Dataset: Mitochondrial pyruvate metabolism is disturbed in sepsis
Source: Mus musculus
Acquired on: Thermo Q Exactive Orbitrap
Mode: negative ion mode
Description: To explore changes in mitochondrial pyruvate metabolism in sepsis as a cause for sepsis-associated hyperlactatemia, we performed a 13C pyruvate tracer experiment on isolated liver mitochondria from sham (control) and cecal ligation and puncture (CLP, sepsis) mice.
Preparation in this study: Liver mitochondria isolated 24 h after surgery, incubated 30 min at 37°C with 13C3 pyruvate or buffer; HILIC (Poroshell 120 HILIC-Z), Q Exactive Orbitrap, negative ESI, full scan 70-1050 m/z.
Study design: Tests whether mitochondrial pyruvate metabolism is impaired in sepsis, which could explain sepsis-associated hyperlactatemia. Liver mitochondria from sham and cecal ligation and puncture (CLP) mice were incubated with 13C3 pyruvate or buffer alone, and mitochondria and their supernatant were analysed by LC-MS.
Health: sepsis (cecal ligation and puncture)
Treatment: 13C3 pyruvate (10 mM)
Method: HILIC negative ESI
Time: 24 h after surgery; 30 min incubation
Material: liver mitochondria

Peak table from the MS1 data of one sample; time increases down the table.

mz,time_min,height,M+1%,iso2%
419.061,1.51,5.0e5,-,-
118.051,1.51,9.3e6,6,-
173.053,1.51,6.1e6,-,-
286.101,1.51,2.0e6,-,-
170.043,1.51,2.0e6,-,-
206.010,1.51,2.0e6,-,-
332.168,1.51,1.4e6,-,-
255.056,1.51,1.2e6,-,-
245.075,1.51,1.1e6,-,-
337.058,1.51,9.3e5,-,-
278.157,1.51,7.3e5,-,-
291.141,1.51,6.4e5,-,-
256.091,1.51,6.2e5,-,-
288.012,1.51,6.1e5,-,-
325.124,1.51,5.6e5,-,-
238.046,1.51,4.8e5,-,-
200.054,1.52,7.6e6,6,-
186.100,1.52,3.7e6,-,-
179.056,1.52,2.6e6,9,-
159.077,1.52,2.2e6,-,-
246.120,1.52,2.2e6,-,-
305.157,1.52,1.8e6,-,-
282.056,1.52,1.6e6,-,-
216.098,1.52,1.4e6,-,-
259.090,1.52,1.2e6,-,-
364.058,1.52,1.0e6,-,-
232.090,1.52,9.5e5,-,-
298.113,1.52,7.2e5,-,-
191.067,1.52,6.3e5,-,-
124.066,1.52,6.2e5,-,-
328.123,1.52,6.1e5,-,-
368.103,1.52,5.4e5,-,-
185.093,1.52,5.0e5,-,-
259.104,1.52,4.9e5,-,-
189.088,1.53,1.0e6,-,-
181.072,1.53,7.0e5,-,-
176.093,1.53,6.2e5,-,-
232.093,1.53,5.9e5,-,-
131.083,1.53,4.7e5,-,-
565.136,1.54,5.0e6,21,-
274.140,1.54,1.4e6,-,-
647.139,1.54,1.3e6,-,-
542.170,1.54,1.2e6,-,-
569.181,1.54,1.1e6,-,-
515.169,1.54,7.9e5,-,-
587.118,1.54,6.7e5,-,-
264.108,1.54,5.0e5,-,-
423.110,1.55,5.7e6,14,-
469.117,1.55,2.5e6,13,-
847.228,1.55,1.9e6,-,-
505.114,1.55,1.2e6,-,-
499.106,1.55,7.4e5,-,-
528.154,1.55,5.6e5,-,-
75.916,1.56,9.7e6,-,-
825.247,1.56,4.7e6,32,10
75.916,1.56,3.9e6,-,-
458.046,1.56,1.1e6,-,-
457.049,1.56,7.3e5,-,-
472.178,1.57,3.0e6,-,-
740.141,1.57,1.2e6,-,-
705.205,1.57,9.7e5,-,-
829.291,1.57,9.0e5,-,-
496.178,1.57,8.6e5,-,-
531.204,1.57,6.6e5,-,-
487.213,1.57,6.4e5,-,-
341.092,1.58,1.3e6,-,-
499.152,1.58,1.1e6,-,-
402.118,1.58,8.9e5,-,-
563.183,1.58,8.2e5,-,-
417.123,1.59,3.1e6,18,-
384.113,1.59,1.1e6,-,-
845.275,1.59,9.2e5,32,-
456.170,1.60,1.1e6,-,-
400.915,1.60,5.2e5,-,-
415.144,1.60,4.8e5,-,-
682.754,1.60,4.8e5,-,-
89.024,1.61,6.7e6,-,-
388.108,1.61,2.8e6,12,-
684.198,1.61,2.4e6,22,-
432.134,1.61,1.9e6,16,-
71.013,1.61,1.8e6,-,-
170.809,1.61,1.2e6,-,-
429.124,1.61,1.2e6,-,-
399.113,1.61,9.9e5,-,-
82.697,1.61,9.7e5,-,-
100.284,1.61,9.2e5,-,-
113.929,1.61,7.7e5,-,-
339.091,1.61,7.0e5,-,-
76.250,1.61,6.0e5,-,-
400.919,1.61,5.6e5,-,-
401.343,1.61,5.6e5,-,-
464.140,1.61,5.4e5,-,-
521.172,1.61,5.2e5,-,-
82.585,1.62,4.2e6,-,-
729.229,1.62,3.6e6,26,-
76.139,1.62,3.0e6,-,-
681.209,1.62,1.3e6,37,-
402.143,1.62,1.1e6,-,-
113.930,1.62,1.1e6,-,-
431.139,1.62,8.4e5,-,-
415.108,1.62,8.4e5,-,-
443.139,1.62,7.8e5,-,-
445.155,1.62,7.5e5,-,-
413.128,1.62,5.9e5,-,-
119.034,1.63,2.6e6,10,-
71.013,1.63,1.8e6,-,-
429.161,1.63,7.2e5,-,-
441.124,1.63,5.2e5,-,-
401.110,1.64,2.0e6,42,-
556.165,1.65,1.9e6,23,-
433.119,1.65,9.6e5,-,-
501.193,1.65,7.8e5,-,-
378.087,1.65,7.4e5,-,-
517.188,1.65,6.3e5,-,-
141.019,1.65,5.8e5,-,-
487.177,1.66,9.6e6,23,-
466.123,1.66,6.3e6,15,4
401.114,1.66,5.0e6,13,-
473.162,1.66,2.1e6,22,-
430.155,1.66,1.0e6,-,-
460.166,1.67,1.1e7,16,3
446.150,1.67,1.0e7,17,4
683.255,1.67,3.5e6,-,-
433.166,1.67,3.0e6,23,-
89.024,1.67,2.2e6,-,-
341.092,1.67,1.8e6,-,-
119.034,1.67,9.3e5,-,-
416.139,1.67,8.2e5,-,-
531.204,1.67,6.2e5,-,-
683.281,1.67,5.7e5,-,-
85.279,1.67,5.4e5,-,-
113.024,1.68,2.4e6,-,-
114.056,1.68,2.3e6,-,-
145.062,1.68,1.5e6,-,-
401.107,1.68,9.6e5,-,-
401.117,1.69,4.2e6,-,-
101.024,1.69,3.1e6,-,-
159.030,1.69,1.9e6,-,-
94.030,1.69,1.3e6,-,-
829.291,1.69,9.7e5,-,-
788.266,1.69,8.1e5,-,-
130.944,1.69,7.7e5,-,-
775.281,1.69,4.8e5,-,-
377.084,1.70,4.6e6,-,-
89.024,1.70,1.6e6,-,-
99.147,1.70,1.4e6,-,-
212.075,1.70,1.1e7,-,-
208.059,1.70,2.7e6,-,-
235.973,1.70,1.8e6,-,-
379.081,1.70,1.5e6,-,-
683.264,1.70,1.3e6,-,-
545.220,1.70,8.6e5,-,-
137.547,1.70,7.8e5,-,-
489.182,1.70,4.9e5,-,-
116.928,1.71,3.5e6,-,-
158.939,1.71,1.7e6,-,-
82.586,1.71,1.4e6,-,-
802.281,1.71,8.7e5,33,-
91.050,1.71,7.7e5,-,-
429.154,1.71,5.7e5,-,-
99.259,1.71,5.3e5,-,-
458.186,1.72,1.4e6,19,-
460.046,1.72,5.1e5,43,-
473.060,1.73,5.2e6,-,-
452.133,1.73,4.2e6,18,-
115.921,1.73,3.1e6,-,-
895.301,1.73,1.7e6,22,-
130.944,1.73,1.5e6,-,-
243.061,1.73,1.4e6,-,-
585.178,1.73,7.0e5,-,-
405.106,1.73,5.9e5,-,-
118.051,1.73,5.1e5,-,-
203.056,1.73,5.0e5,-,-
401.155,1.73,5.0e5,-,-
684.204,1.73,4.8e5,-,-
609.189,1.74,1.8e6,22,-
267.072,1.74,1.8e6,-,-
71.013,1.74,8.1e5,-,-
439.084,1.74,4.8e5,-,-
459.043,1.75,3.3e6,-,-
119.035,1.75,2.1e6,-,-
719.200,1.75,1.1e6,-,-
808.237,1.75,6.3e5,-,-
209.064,1.76,1.8e6,-,-
212.074,1.77,8.4e6,-,-
166.087,1.77,2.6e6,-,-
79.957,1.77,2.2e6,-,-
130.944,1.77,1.5e6,-,-
132.923,1.77,7.1e5,-,-
223.082,1.77,6.3e5,-,-
118.051,1.77,5.8e5,-,-
99.146,1.77,5.2e5,-,-
550.210,1.78,9.9e5,-,-
149.045,1.78,5.7e5,-,-
401.115,1.79,2.5e6,-,-
208.068,1.79,2.1e6,-,-
147.030,1.79,5.8e5,-,-
208.069,1.80,2.7e6,-,-
143.035,1.80,1.3e6,-,-
474.062,1.80,8.2e5,-,-
